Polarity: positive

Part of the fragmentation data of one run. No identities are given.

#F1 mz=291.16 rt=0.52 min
91.1228=100.0
109.0648=4.5
117.0693=3.7
123.0806=4.9
127.0995=59.9
129.0965=22.9
131.0855=3.7
160.8078=3.5
199.1113=5.5
203.1050=4.8
231.1378=4.8
245.1162=4.8
245.1519=4.6
249.1841=8.1
273.1131=5.4
291.1614=16.0

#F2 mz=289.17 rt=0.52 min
84.9598=6.3
90.9763=4.5
90.9861=3.1
91.1228=100.0
127.0996=64.0
157.1017=3.6
161.0965=3.3
167.0707=3.2
171.1169=4.9
185.1328=3.3
224.8961=6.9
237.9080=6.5
242.9069=5.5
243.1376=3.8
271.1320=3.5
271.1709=11.3

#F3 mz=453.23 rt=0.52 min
91.1229=100.0
127.0996=76.5
129.0966=26.8

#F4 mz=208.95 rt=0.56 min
84.9596=11.1
100.0243=2.1
128.0189=7.8
134.9987=5.5
135.0806=3.4
144.9830=16.6
149.0960=3.1
162.9937=100.0
180.9597=9.2
186.0097=18.1
190.9442=5.0
191.1065=3.6

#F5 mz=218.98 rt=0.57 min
84.9596=1.2
98.9776=0.5
116.9882=1.1
134.9987=2.6
144.9832=0.7
153.0091=0.6
154.9672=0.8
162.9936=2.7
172.9779=4.1
182.9616=1.6
190.9884=16.0
200.9727=20.6
218.9835=100.0

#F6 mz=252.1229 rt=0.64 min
83.0491=2.3
108.0805=1.2
111.0439=8.7
124.0756=19.0
164.1432=1.0
178.0858=2.1
188.1068=1.7
192.1008=1.9
192.1379=1.1
206.1169=1.6
206.1533=1.0
216.1015=3.0
216.1209=1.7
220.1323=1.0
234.0744=1.0
234.1121=26.1
234.1459=2.2
252.1225=100.0

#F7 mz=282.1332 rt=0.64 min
132.0805=2.6
149.0959=8.6
151.0752=9.2
160.0756=3.8
176.1066=2.7
178.0860=14.9
191.1063=6.0
194.1174=10.8
218.1175=3.1
222.1121=3.4
222.1477=2.9
224.0915=13.6
236.1279=28.1
240.1228=6.3
246.1316=3.0
264.1179=4.8
264.1597=4.0
282.1333=100.0

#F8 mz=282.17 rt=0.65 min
149.0959=5.8
151.0752=6.7
160.0756=2.4
176.1068=1.7
178.0860=9.7
182.1540=2.3
191.1063=4.2
194.1173=7.2
218.1173=2.3
222.1120=2.5
222.1481=1.9
224.0916=9.4
236.1279=19.4
240.1226=3.8
246.1319=2.4
264.1184=4.0
264.1597=3.0
282.1696=100.0

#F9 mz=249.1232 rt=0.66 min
127.0752=8.5
187.1230=3.3
188.0937=3.5
203.1179=7.6
205.1328=1.8
216.0892=6.5
231.1126=81.3
231.1460=7.6
249.1233=100.0

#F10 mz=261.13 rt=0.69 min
80.9480=5.5
82.9450=10.4
84.9597=2.8
153.0659=1.0
175.1230=1.0
196.8930=1.3
202.0950=2.0
214.9035=5.8
232.9145=1.6
243.1136=2.6
243.1514=1.6
261.1296=100.0

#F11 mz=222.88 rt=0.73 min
164.9204=100.0
205.0975=3.1
205.1352=3.3

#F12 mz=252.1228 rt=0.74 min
80.9479=0.8
83.0491=2.4
84.9597=0.7
108.0806=1.0
111.0440=9.0
124.0756=19.5
180.1023=0.7
188.1069=1.0
192.1016=1.4
192.1377=1.0
206.1174=0.7
214.9037=0.7
216.1013=1.0
228.9233=1.9
234.0770=0.9
234.1122=8.1
234.1471=1.2
252.1229=100.0

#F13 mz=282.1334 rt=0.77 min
94.0649=1.9
105.0700=2.0
132.0808=2.1
149.0960=7.9
151.0753=7.2
160.0757=2.4
176.1067=2.6
178.0861=14.0
191.1062=5.2
194.1174=10.9
218.1167=2.9
222.1118=3.3
224.0916=12.9
236.1281=26.2
240.1228=4.7
264.1202=2.9
264.1599=2.8
282.1333=100.0

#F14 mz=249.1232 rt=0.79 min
80.9477=1.9
84.9596=1.0
119.0853=1.2
127.0753=1.4
158.0965=1.9
166.8663=1.7
172.0989=1.5
187.1228=9.0
202.0858=1.8
203.1200=3.0
205.1327=2.0
213.1041=1.1
216.0889=1.3
231.0754=1.8
231.1132=21.5
231.1499=3.3
232.0965=1.6
249.1235=100.0

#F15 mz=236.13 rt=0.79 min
91.0542=2.4
117.0546=4.0
126.0547=2.7
138.0546=2.5
159.0651=100.0
178.0860=3.0
190.1222=2.5
218.0816=4.4
218.1176=6.4
218.1536=3.5
236.1277=85.4

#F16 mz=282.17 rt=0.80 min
94.0648=3.3
131.0856=3.2
132.0807=3.4
149.0961=11.4
151.0753=12.1
160.0753=5.8
176.1065=2.9
178.0860=21.0
191.1065=7.9
194.1174=14.1
218.1175=4.3
222.1124=4.3
224.0915=17.2
236.1279=39.6
240.1229=6.7
264.0832=4.5
264.1227=5.4
282.1694=100.0

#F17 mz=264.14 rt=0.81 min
84.9595=4.4
105.0695=4.1
124.0758=3.5
144.0654=100.0
165.9777=3.3
183.0272=3.7
190.0704=11.9
196.0963=4.2
204.1017=3.4
206.1185=3.5
212.9120=3.4
218.1175=6.8
220.1331=3.9
222.8990=7.1
232.1341=3.4
240.9089=14.1
246.1110=28.4
246.1494=6.4

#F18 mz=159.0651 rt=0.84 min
81.0336=3.8
84.9595=2.9
85.0284=14.7
85.0648=2.8
95.0490=3.4
97.0283=5.0
99.0439=19.2
111.0440=3.2
112.9666=3.7
113.0596=10.0
114.0551=4.9
117.0545=18.6
117.9903=3.4
127.0390=4.2
128.9507=4.7
130.9815=3.2
141.0543=4.1
159.0652=100.0

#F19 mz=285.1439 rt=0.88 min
97.0283=2.8
138.0549=1.3
138.0911=1.0
178.0858=0.9
195.1131=1.5
197.0918=13.3
224.1156=5.0
225.1231=6.1
226.1302=3.7
239.1020=8.6
239.1385=6.0
241.0811=1.8
252.1101=8.6
253.1174=1.6
267.0989=1.5
267.1340=1.5
270.1204=14.5
285.1438=100.0

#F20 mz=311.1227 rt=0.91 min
83.0492=1.6
191.1062=3.5
209.1172=5.6
231.1133=1.8
237.1126=3.3
247.1067=5.1
249.1236=3.9
251.1035=1.6
265.1186=6.7
266.1004=2.8
267.1342=4.3
275.0685=1.5
275.1017=10.3
293.0766=4.2
293.1127=27.6
293.1493=4.2
294.1000=3.9
311.1241=100.0

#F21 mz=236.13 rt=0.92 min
91.0543=1.8
99.0440=1.3
117.0544=2.2
126.0549=2.4
159.0650=62.4
162.0910=1.4
176.0708=1.4
176.1062=5.2
190.0849=3.2
190.1218=3.3
192.1011=2.2
218.0801=3.7
218.1177=6.0
236.1272=100.0

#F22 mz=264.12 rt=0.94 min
85.0283=0.7
144.0653=15.9
174.0916=0.6
176.0699=0.7
190.0703=1.7
190.0859=1.2
200.1078=0.6
202.1220=1.4
204.1018=1.5
218.0807=0.6
218.1166=2.9
220.1334=1.6
228.1012=1.8
246.0724=2.5
246.1108=7.5
246.1511=0.9
247.1083=1.5
264.1232=100.0

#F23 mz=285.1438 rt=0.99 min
95.0488=1.4
138.0544=1.5
197.0919=12.3
203.0684=1.4
222.0751=1.4
224.1148=3.5
225.0867=1.5
225.1235=4.6
226.1309=2.5
239.1030=8.5
239.1381=5.7
241.0802=2.5
252.1098=5.6
267.0989=4.1
267.1334=3.7
268.0812=1.6
270.1207=10.1
285.1441=100.0

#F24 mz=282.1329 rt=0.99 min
124.0753=1.9
136.0616=2.7
149.0957=4.5
151.0750=4.6
178.0856=10.7
191.1061=4.5
194.1171=7.5
218.0818=2.2
218.1167=3.1
222.1122=2.9
224.0915=7.9
236.1277=18.6
240.1222=3.8
264.0841=5.1
264.1231=4.2
264.1600=2.3
265.1192=2.1
282.1330=100.0

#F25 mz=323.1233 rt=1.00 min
99.0437=3.3
145.1010=1.8
161.0956=2.0
162.0909=1.9
218.0806=1.8
259.1065=5.4
260.0911=2.0
261.1229=4.7
263.1018=4.4
277.1173=9.9
278.1008=1.8
287.1014=5.2
291.0967=2.1
305.0744=4.6
305.1124=24.2
305.1465=5.5
306.0979=5.7
323.1238=100.0

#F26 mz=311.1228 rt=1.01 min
203.1179=3.3
209.1167=3.6
231.1126=9.0
233.0921=3.1
237.1126=3.3
247.1084=9.6
248.0914=2.9
249.1232=5.8
251.1030=3.0
265.1178=7.7
266.1019=2.9
275.1021=18.1
276.0853=4.5
293.0761=5.4
293.1123=51.0
293.1498=5.9
294.0984=5.4
311.1235=100.0

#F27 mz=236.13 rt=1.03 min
91.0541=1.4
117.0544=1.6
152.0706=1.0
159.0650=49.2
162.0911=1.4
176.1067=3.4
190.0853=2.7
190.1216=2.4
192.1012=2.2
200.1069=1.3
208.0236=1.4
218.0802=3.1
218.1172=6.5
218.1539=1.4
236.1275=100.0

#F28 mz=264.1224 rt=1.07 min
95.0490=1.1
134.0810=1.2
144.0653=31.4
160.1122=1.3
190.0709=4.4
190.0858=0.7
200.1073=1.1
202.1223=1.5
204.1019=1.8
218.0817=1.7
218.1165=3.7
220.1336=1.8
228.1017=0.6
246.0759=1.5
246.1107=6.7
246.1500=2.8
247.1074=1.5
264.1231=100.0

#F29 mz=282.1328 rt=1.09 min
136.0616=3.7
149.0959=4.9
151.0750=6.4
152.0564=2.7
160.0755=2.3
178.0857=9.9
190.1224=2.3
191.1058=3.5
194.1167=8.1
218.1168=2.9
222.1129=3.4
224.0913=10.0
236.1280=20.9
240.1226=4.1
246.0744=2.4
264.0824=5.9
264.1230=5.1
282.1328=100.0

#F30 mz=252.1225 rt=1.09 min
83.0491=2.3
111.0439=8.6
124.0755=17.1
136.0614=1.9
136.0754=1.1
178.0863=1.1
188.1060=1.5
190.0861=1.0
192.1010=1.9
192.1382=1.1
206.0806=1.6
206.1172=2.6
216.1017=1.6
234.0750=2.8
234.1119=12.0
234.1468=1.6
235.1074=1.0
252.1227=100.0

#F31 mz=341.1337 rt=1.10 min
83.0490=3.4
111.0438=39.1
124.0755=2.9
152.0708=2.7
215.0701=3.1
234.0767=3.4
277.1162=9.0
278.1016=5.4
287.1014=6.8
295.0897=3.1
295.1255=6.6
305.1122=23.4
306.0974=8.0
323.0855=15.3
323.1230=47.2
323.1604=2.9
324.1080=12.2
341.1342=100.0

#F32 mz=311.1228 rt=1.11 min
122.0710=2.4
203.1177=3.3
209.1167=4.1
229.0960=2.9
231.1129=7.2
247.1080=9.4
248.0920=2.9
249.1232=4.4
257.0912=2.6
265.1181=5.7
266.1020=2.5
275.1023=17.4
276.0863=2.7
293.0761=4.8
293.1119=53.7
293.1485=4.2
294.0939=5.6
311.1233=100.0

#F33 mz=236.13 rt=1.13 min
117.0544=2.1
159.0650=52.3
176.1066=4.0
190.0854=2.5
190.1222=2.1
192.1010=1.8
200.1076=1.5
208.0238=4.2
218.0801=3.9
218.1171=7.0
218.1534=1.3
236.1276=100.0

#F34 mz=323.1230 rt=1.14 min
83.0490=1.7
117.0544=3.0
161.0959=1.7
259.1062=3.1
260.0908=3.3
261.1232=7.8
263.1017=4.1
277.1162=7.1
279.1328=4.7
287.1014=5.3
288.0856=3.0
291.0966=2.9
305.0756=3.3
305.1118=26.4
305.1488=7.6
306.0971=5.9
306.1369=1.7
323.1234=100.0

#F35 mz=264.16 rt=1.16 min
95.0490=1.1
98.0600=1.1
134.0812=2.1
144.0653=50.9
190.0709=6.2
200.1074=1.7
202.1227=1.2
204.1020=1.8
218.0814=1.8
218.1169=3.1
220.1331=1.6
246.1110=7.8
246.1499=1.6
247.1081=1.3
264.1591=100.0

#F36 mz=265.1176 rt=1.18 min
111.0436=1.2
119.0851=1.3
144.0655=2.8
145.0689=4.3
188.0925=1.3
191.0705=1.5
202.0856=1.3
203.1187=1.9
204.1018=1.3
219.1149=3.2
220.0975=1.3
221.1280=3.1
229.0993=2.3
247.0741=2.0
247.1075=23.1
247.1456=3.7
248.0909=2.6
265.1184=100.0

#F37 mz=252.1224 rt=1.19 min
83.0491=2.4
108.0807=0.8
111.0438=9.6
124.0755=20.7
136.0617=1.5
136.0749=0.8
188.1063=1.1
190.0860=0.6
192.1011=1.3
192.1371=1.2
206.0813=0.7
206.1162=1.6
208.0961=0.6
216.1021=0.9
234.0760=2.0
234.1119=9.5
234.1496=1.0
252.1225=100.0

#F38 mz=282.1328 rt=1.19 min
131.0853=2.2
136.0616=4.0
149.0957=6.8
151.0753=6.8
154.0494=2.2
160.0750=3.2
176.1069=2.1
178.0858=11.9
191.1060=5.1
194.1171=8.5
218.1164=2.7
222.1114=2.9
224.0918=9.7
236.1276=22.5
240.1220=4.5
264.0869=3.8
264.1212=5.9
282.1328=100.0

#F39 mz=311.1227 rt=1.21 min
86.0963=6.3
122.0710=5.1
209.1167=4.7
231.1131=3.6
232.0969=3.5
237.1120=3.6
247.1099=8.0
248.0908=6.1
249.1230=6.0
257.0916=3.5
265.1168=6.8
275.1024=18.9
276.0865=3.9
293.0749=3.9
293.1120=42.1
293.1487=3.6
294.0966=7.5
311.1232=100.0

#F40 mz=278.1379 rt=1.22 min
95.0490=0.7
99.0435=0.7
111.0438=0.9
144.0653=2.6
158.0811=0.9
216.1388=0.7
218.1169=1.5
225.0763=0.8
232.0965=2.0
232.1325=2.5
234.1488=0.8
242.1178=0.8
243.0857=0.9
260.0931=2.1
260.1278=3.7
260.1650=1.2
261.1254=0.8
278.1387=100.0

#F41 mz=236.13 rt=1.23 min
117.0545=2.1
146.0810=1.4
159.0650=64.1
162.0912=1.4
176.0711=1.3
176.1066=2.1
178.0858=1.4
190.0846=2.1
190.1214=2.0
192.1017=1.6
208.0238=1.6
218.0798=3.5
218.1167=6.7
218.1536=1.5
236.1279=100.0

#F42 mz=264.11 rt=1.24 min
134.0809=2.3
144.0653=100.0
190.0706=14.4
218.1178=3.1
220.1319=2.7
246.1119=11.0
246.1494=2.5

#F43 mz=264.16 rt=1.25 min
98.0599=1.3
134.0816=1.6
144.0653=61.9
190.0708=8.0
200.1065=1.3
218.0811=1.4
218.1168=2.3
220.1337=1.2
246.1125=6.0
246.1480=1.5
264.1591=100.0

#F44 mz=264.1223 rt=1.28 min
98.0601=2.2
134.0810=2.3
144.0653=90.6
190.0706=12.2
218.1173=3.3
220.1317=2.4
246.1119=10.4
246.1499=2.4
264.1231=100.0

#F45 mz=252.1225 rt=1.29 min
83.0491=2.7
108.0809=0.8
111.0439=9.3
124.0756=21.4
136.0616=1.7
136.0754=0.8
150.0914=0.5
151.0388=0.7
188.1063=0.9
190.0863=0.7
192.1010=1.5
206.0819=0.5
206.1165=1.2
216.1003=0.8
234.0766=1.5
234.1121=10.5
234.1502=0.9
252.1230=100.0

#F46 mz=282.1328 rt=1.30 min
105.0699=2.1
149.0961=7.3
151.0752=7.7
154.0498=3.0
160.0749=3.4
176.1063=2.6
178.0859=13.6
191.1062=5.2
194.1171=8.9
218.0815=1.8
218.1169=3.2
222.1113=3.1
224.0916=11.4
236.1280=24.6
240.1231=4.6
264.0820=4.7
264.1206=4.4
282.1333=100.0

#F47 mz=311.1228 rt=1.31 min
86.0965=9.5
122.0711=8.6
204.1019=3.9
209.1175=6.2
232.0964=4.0
237.1112=4.7
247.1085=6.4
248.0908=6.3
249.1230=5.6
250.1067=4.5
265.1167=8.6
275.1028=17.5
276.0864=4.8
293.0762=4.6
293.1123=46.7
293.1499=6.2
294.0973=9.3
311.1233=100.0

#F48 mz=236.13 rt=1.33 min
88.0756=1.6
117.0545=2.4
146.0808=1.7
159.0650=69.1
162.0908=1.7
176.1061=2.0
178.0864=1.5
190.0849=2.4
190.1215=1.9
208.0237=1.5
218.0807=4.5
218.1172=6.2
218.1517=1.8
236.1279=100.0

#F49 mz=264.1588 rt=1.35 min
137.0594=0.7
144.0653=20.5
190.0705=2.5
190.0862=0.6
196.0966=0.7
200.1064=0.8
202.1227=1.5
204.1022=0.9
218.0819=0.7
218.1173=2.4
220.1323=1.3
232.0968=0.8
246.1118=5.5
246.1495=1.2
264.1588=100.0

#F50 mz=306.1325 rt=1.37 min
111.0438=9.4
119.0852=4.8
157.1015=4.9
171.1169=4.9
173.0958=4.7
187.1111=4.9
243.1116=11.4
243.1372=5.1
244.0964=4.8
245.1297=24.1
261.1250=18.5
263.1386=13.4
271.1068=17.8
272.0887=4.7
275.1378=5.2
289.0798=15.5
289.1173=100.0
289.1514=13.8

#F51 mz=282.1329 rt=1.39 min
105.0696=2.7
132.0804=2.5
149.0960=6.9
151.0752=9.1
160.0749=3.9
176.1066=2.5
178.0861=12.6
191.1063=5.2
194.1170=9.3
218.1168=2.2
222.1115=2.9
224.0918=11.2
236.0926=2.5
236.1281=26.8
240.1219=5.7
264.0835=3.6
264.1216=5.4
282.1333=100.0

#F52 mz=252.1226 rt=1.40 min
83.0492=2.3
111.0439=8.9
124.0755=17.0
136.0618=2.6
151.0386=4.9
188.1072=1.5
190.0859=3.6
192.0999=2.4
193.0970=1.2
206.0817=1.7
206.1161=2.9
208.0965=2.0
216.1012=2.2
234.0764=4.6
234.1120=23.9
234.1499=2.0
235.1082=1.3
252.1228=100.0

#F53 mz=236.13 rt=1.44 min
88.0756=2.6
117.0543=2.8
132.1017=1.9
146.0810=3.0
159.0650=85.0
176.1062=2.4
190.0842=3.6
190.1218=2.4
208.0240=2.0
218.0801=6.3
218.1174=8.0
236.1278=100.0

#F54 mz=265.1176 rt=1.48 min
83.0491=1.8
131.0852=1.5
159.0802=1.9
177.1026=1.5
188.0932=1.6
191.1177=1.8
201.1018=2.3
202.0876=2.3
203.1176=3.4
219.1145=7.1
220.0971=2.5
221.1277=2.4
229.0975=3.8
237.1236=2.3
247.1079=24.1
247.1464=3.6
248.0902=3.0
265.1188=100.0

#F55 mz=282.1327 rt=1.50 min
105.0698=2.9
131.0857=2.2
132.0807=2.3
149.0961=7.9
151.0751=8.1
160.0754=3.9
176.1061=2.2
178.0860=13.3
191.1062=4.3
194.1171=9.1
218.1176=2.4
222.1116=4.0
224.0917=11.9
236.1279=27.6
240.1227=5.5
264.0835=3.7
264.1220=5.1
282.1333=100.0

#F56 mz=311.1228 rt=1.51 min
86.0963=6.0
124.0753=5.4
126.0544=7.9
209.1166=7.7
232.0962=6.5
247.1055=8.0
248.0899=8.2
249.1237=5.7
251.1032=5.9
265.1179=13.5
266.1026=5.3
267.1340=7.2
275.1007=11.2
293.0753=5.4
293.1123=49.9
293.1514=12.3
294.0971=13.1
311.1229=100.0

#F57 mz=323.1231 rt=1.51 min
180.1019=4.1
216.1014=3.5
259.1043=4.6
260.0912=3.9
261.1232=8.0
261.1483=3.4
263.1013=3.9
277.1173=11.2
278.1043=3.7
279.1329=4.4
287.1002=7.6
287.1341=2.0
288.0860=3.5
305.0743=4.4
305.1123=31.1
305.1479=7.9
306.0975=5.7
323.1237=100.0

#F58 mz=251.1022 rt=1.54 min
135.0800=1.8
145.1009=1.4
161.1072=9.0
163.0868=1.6
174.0760=1.7
189.1022=7.8
190.0866=2.1
191.1065=1.5
205.0976=2.7
205.1220=1.4
207.1128=4.6
215.0829=2.5
215.1177=1.7
233.0549=1.6
233.0925=20.2
233.1293=7.2
234.1122=1.5
251.1026=100.0

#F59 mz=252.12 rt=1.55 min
124.0757=7.1
146.0597=4.1
151.0389=9.1
152.0702=3.2
178.0858=3.6
188.1068=4.5
190.0857=4.8
192.1009=4.9
206.0812=6.1
206.1166=6.6
207.1131=3.1
216.0661=4.1
216.1010=5.0
234.0761=16.4
234.1122=72.0
234.1500=6.0
235.1083=3.6
252.1232=100.0

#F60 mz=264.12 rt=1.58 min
113.0591=1.1
160.1121=1.3
178.0860=1.4
183.0653=1.3
190.0860=1.6
196.0964=3.0
200.1059=2.5
202.1217=2.6
204.1026=2.2
218.1170=4.2
220.1318=3.2
228.1022=1.4
229.0698=1.6
236.1288=1.2
246.0766=1.8
246.1115=14.1
246.1497=1.3
264.1230=100.0

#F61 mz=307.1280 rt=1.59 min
173.0951=1.0
215.1056=0.8
229.0973=0.9
243.0810=2.4
243.1089=1.6
244.0961=1.3
245.1286=6.5
247.1062=1.9
261.0841=1.6
261.1222=4.2
262.1058=1.6
263.1387=1.5
271.1081=3.7
289.0809=2.9
289.1174=21.0
289.1522=2.9
290.1034=1.5
307.1284=100.0

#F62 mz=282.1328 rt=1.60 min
105.0697=2.8
107.0852=2.2
131.0853=2.3
149.0959=8.1
151.0751=8.8
160.0754=3.1
176.1067=2.3
178.0860=14.0
191.1061=5.1
194.1169=9.5
218.1168=2.9
222.1116=2.8
224.0914=12.8
236.1277=27.8
240.1226=5.3
264.0870=2.9
264.1230=4.6
282.1331=100.0

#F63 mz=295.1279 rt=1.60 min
122.0712=2.4
123.0795=4.1
188.1072=2.1
215.1176=3.2
231.1137=6.8
232.0963=3.9
233.1285=4.1
235.1086=2.7
249.0863=3.1
249.1238=6.6
251.1395=2.9
259.1067=7.3
260.0915=3.0
277.0813=7.6
277.1175=34.9
277.1489=3.1
278.1010=3.8
295.1285=100.0

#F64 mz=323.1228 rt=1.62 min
138.0545=3.4
180.1019=4.2
203.1068=4.1
243.1122=4.1
259.1064=5.5
260.0910=5.0
261.1226=9.0
261.1490=6.7
263.1027=3.9
277.1171=12.1
278.1016=3.4
287.1009=6.6
291.0965=3.3
305.0733=4.9
305.1122=33.8
305.1490=10.1
306.0995=4.7
323.1234=100.0

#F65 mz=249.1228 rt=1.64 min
144.0803=4.5
157.1013=1.4
158.0962=7.4
172.0992=7.5
187.1228=32.2
202.0860=8.1
203.1192=3.1
204.1021=2.1
205.1340=2.1
213.1028=6.1
230.9454=1.9
231.0394=1.7
231.0756=2.6
231.1133=20.8
231.1490=4.6
232.0966=2.0
232.1320=4.0
249.1236=100.0

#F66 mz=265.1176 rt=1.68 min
111.0439=1.5
119.0856=1.7
149.0818=1.5
175.0868=2.1
177.1022=1.4
188.0941=1.4
201.1021=1.9
203.1178=3.9
219.1154=3.9
220.0963=1.9
221.1274=2.9
229.0976=7.4
230.0803=1.5
237.1241=1.5
247.1077=26.3
247.1461=4.2
248.0902=3.3
265.1185=100.0

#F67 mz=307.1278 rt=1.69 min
88.0755=0.7
135.0803=0.7
151.0749=0.7
157.1006=0.8
187.1116=0.7
219.1144=0.7
243.1132=1.3
244.0946=0.8
245.1285=5.7
261.0862=2.0
261.1223=3.3
263.1390=2.3
271.1064=3.8
289.0814=2.8
289.1172=22.2
289.1512=2.3
290.1035=1.6
307.1284=100.0

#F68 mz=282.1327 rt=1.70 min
105.0697=2.6
131.0851=1.7
132.0804=2.2
149.0958=8.5
151.0751=9.2
160.0753=3.0
176.1062=2.1
178.0859=13.7
191.1061=4.8
194.1171=10.1
218.1171=3.0
222.1118=3.6
224.0914=11.6
236.1277=29.0
240.1225=5.3
264.0823=2.0
264.1206=2.8
282.1329=100.0

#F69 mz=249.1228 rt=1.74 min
132.0805=1.3
144.0805=5.8
158.0962=10.6
160.0758=1.7
162.0904=1.2
170.0958=1.3
172.0992=10.8
187.1226=37.5
202.0857=8.9
203.1174=2.3
205.1328=1.2
213.1022=8.6
231.0753=2.5
231.1130=21.2
231.1489=6.0
232.0959=1.9
232.1324=3.4
249.1230=100.0

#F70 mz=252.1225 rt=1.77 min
111.0439=2.7
124.0755=3.8
148.0753=2.6
162.0914=2.8
166.0863=2.9
174.0914=2.3
188.1065=4.1
190.0859=2.4
192.1004=4.2
206.0803=4.3
206.1164=5.8
216.0657=2.3
216.1015=5.8
234.0767=11.5
234.1119=100.0
234.1501=4.3
235.1084=4.1
252.1230=79.5

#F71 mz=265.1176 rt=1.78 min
149.0825=1.3
174.0787=2.9
175.0860=2.4
179.0817=1.6
201.1023=2.7
203.1176=3.1
204.1018=1.4
205.1223=1.3
219.1163=3.3
220.0959=2.2
221.1282=3.3
229.0977=6.7
230.0808=1.4
237.1247=1.3
247.1075=27.6
247.1460=4.1
248.0913=1.8
265.1187=100.0

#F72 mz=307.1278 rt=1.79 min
109.0646=0.8
157.1009=1.3
161.0957=1.4
173.0956=1.2
201.1019=1.5
229.0975=1.7
243.1117=1.9
245.1283=7.2
247.1072=2.0
261.1225=3.6
262.1044=0.9
263.1384=3.1
271.1072=3.3
289.0807=3.5
289.1171=25.5
289.1530=2.5
290.1015=2.0
307.1284=100.0

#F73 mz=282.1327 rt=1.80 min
105.0697=2.3
107.0854=1.9
111.0803=2.0
132.0806=2.2
149.0958=8.7
151.0751=8.8
160.0754=4.1
176.1064=2.1
178.0859=15.3
191.1063=5.7
194.1171=11.2
218.1171=2.7
222.1118=3.0
224.0914=13.9
236.1277=30.8
240.1227=6.7
264.1223=3.4
282.1328=100.0

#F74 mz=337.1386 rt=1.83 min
159.0801=3.4
205.0968=2.0
273.1209=4.8
275.1392=4.3
277.1159=5.2
287.1014=3.5
291.0950=6.4
291.1316=5.6
293.1494=2.1
301.0819=2.5
301.1169=9.0
302.1013=3.8
305.1122=4.3
319.0897=11.1
319.1284=49.8
319.1640=4.5
320.1130=6.2
337.1393=100.0
